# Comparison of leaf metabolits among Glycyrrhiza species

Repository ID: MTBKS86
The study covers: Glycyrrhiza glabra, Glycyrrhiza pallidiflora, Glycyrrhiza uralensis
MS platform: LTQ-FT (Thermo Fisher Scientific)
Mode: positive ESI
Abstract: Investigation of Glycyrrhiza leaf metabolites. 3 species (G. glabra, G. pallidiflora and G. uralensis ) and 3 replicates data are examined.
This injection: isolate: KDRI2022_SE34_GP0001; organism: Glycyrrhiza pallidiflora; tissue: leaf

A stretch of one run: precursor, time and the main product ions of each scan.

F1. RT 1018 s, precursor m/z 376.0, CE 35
strong (>30%): 308.0

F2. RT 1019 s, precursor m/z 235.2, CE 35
strong (>30%): 86.1

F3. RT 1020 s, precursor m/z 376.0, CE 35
strong (>30%): 307.9

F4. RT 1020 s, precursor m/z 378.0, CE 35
strong (>30%): 310.0

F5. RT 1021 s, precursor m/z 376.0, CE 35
strong (>30%): 308.0

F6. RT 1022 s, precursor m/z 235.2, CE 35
strong (>30%): 86.1

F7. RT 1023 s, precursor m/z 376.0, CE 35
strong (>30%): 308.0

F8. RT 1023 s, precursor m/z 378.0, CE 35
strong (>30%): 310.0

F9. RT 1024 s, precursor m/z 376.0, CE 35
strong (>30%): 308.0

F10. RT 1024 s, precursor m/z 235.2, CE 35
strong (>30%): 86.1

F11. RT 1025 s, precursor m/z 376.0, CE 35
strong (>30%): 308.0

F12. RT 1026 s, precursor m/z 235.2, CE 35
strong (>30%): 86.1

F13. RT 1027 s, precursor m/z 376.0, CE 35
strong (>30%): 308.0

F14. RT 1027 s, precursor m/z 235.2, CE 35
strong (>30%): 86.1

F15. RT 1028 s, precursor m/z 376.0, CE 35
strong (>30%): 308.0

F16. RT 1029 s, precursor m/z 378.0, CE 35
strong (>30%): 310.0

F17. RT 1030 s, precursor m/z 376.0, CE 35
strong (>30%): 308.0

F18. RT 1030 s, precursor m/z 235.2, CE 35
strong (>30%): 86.1

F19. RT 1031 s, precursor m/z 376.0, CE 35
strong (>30%): 308.0

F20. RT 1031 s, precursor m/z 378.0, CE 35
strong (>30%): 310.0

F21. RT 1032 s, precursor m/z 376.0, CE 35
strong (>30%): 308.0

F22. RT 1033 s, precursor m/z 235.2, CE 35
strong (>30%): 86.1

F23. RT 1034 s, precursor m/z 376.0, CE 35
strong (>30%): 308.0

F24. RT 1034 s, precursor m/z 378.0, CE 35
strong (>30%): 310.0

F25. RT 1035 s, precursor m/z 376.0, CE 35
strong (>30%): 308.0

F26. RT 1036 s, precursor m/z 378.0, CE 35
strong (>30%): 310.0

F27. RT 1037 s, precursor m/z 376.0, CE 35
strong (>30%): 308.0

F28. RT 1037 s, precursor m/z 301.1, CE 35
strong (>30%): 139.2 185.1 271.2 283.2
medium (5-30%): 159.2 203.1 215.1 241.2 255.2 265.0 286.4 291.5 292.5
weak (<5%): 135.3 138.0 166.2 181.1 202.1 207.3 221.5 227.1 234.0 235.0 238.2

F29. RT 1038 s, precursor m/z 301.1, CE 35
strong (>30%): 139.2 185.1 271.2 283.2
medium (5-30%): 197.2 203.2 236.3 238.0 241.4 242.9 260.2
weak (<5%): 202.3 210.5 211.2 219.7 225.3 245.3 259.0 265.1 291.8

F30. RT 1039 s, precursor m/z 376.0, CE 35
strong (>30%): 308.0

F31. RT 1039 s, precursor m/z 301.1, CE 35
strong (>30%): 139.1 185.1 271.2
medium (5-30%): 197.4 214.9 241.0 242.6 255.2 283.2 291.9
weak (<5%): 152.9 203.0 245.3 280.5

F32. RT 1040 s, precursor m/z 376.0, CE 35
strong (>30%): 308.0

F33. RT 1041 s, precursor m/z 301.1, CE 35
strong (>30%): 139.2 185.1
medium (5-30%): 203.2 241.3 242.6 243.4 257.3 271.2 283.1 291.8
weak (<5%): 143.0 199.4 202.5 215.1 235.2 266.1 284.0

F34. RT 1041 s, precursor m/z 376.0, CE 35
strong (>30%): 308.0

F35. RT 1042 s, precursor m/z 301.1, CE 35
strong (>30%): 139.1 185.2 203.1 283.2
medium (5-30%): 120.2 181.2 204.7 215.0 237.3 255.1 260.2 265.1 278.0 284.2 286.1 291.7 292.6
weak (<5%): 99.3 153.2 170.3 183.9 247.0 251.9 259.2

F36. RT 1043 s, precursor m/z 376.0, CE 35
strong (>30%): 308.0

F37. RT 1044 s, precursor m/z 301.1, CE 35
strong (>30%): 139.1 185.1 283.3
medium (5-30%): 202.4 203.2 215.2 220.9 227.2 230.1 240.2 241.0 264.9 271.1 291.8
weak (<5%): 134.2 237.2 239.2 242.7 253.4 255.0 256.9 269.1

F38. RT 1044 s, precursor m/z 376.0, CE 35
strong (>30%): 308.0

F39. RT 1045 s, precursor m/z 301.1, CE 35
strong (>30%): 139.1 185.0 203.0
medium (5-30%): 166.9 215.1 239.4 241.1 242.2 283.3 291.9
weak (<5%): 143.0 146.8 161.2 181.1 198.3 220.1 255.3 257.5

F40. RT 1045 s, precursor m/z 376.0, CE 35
strong (>30%): 307.9
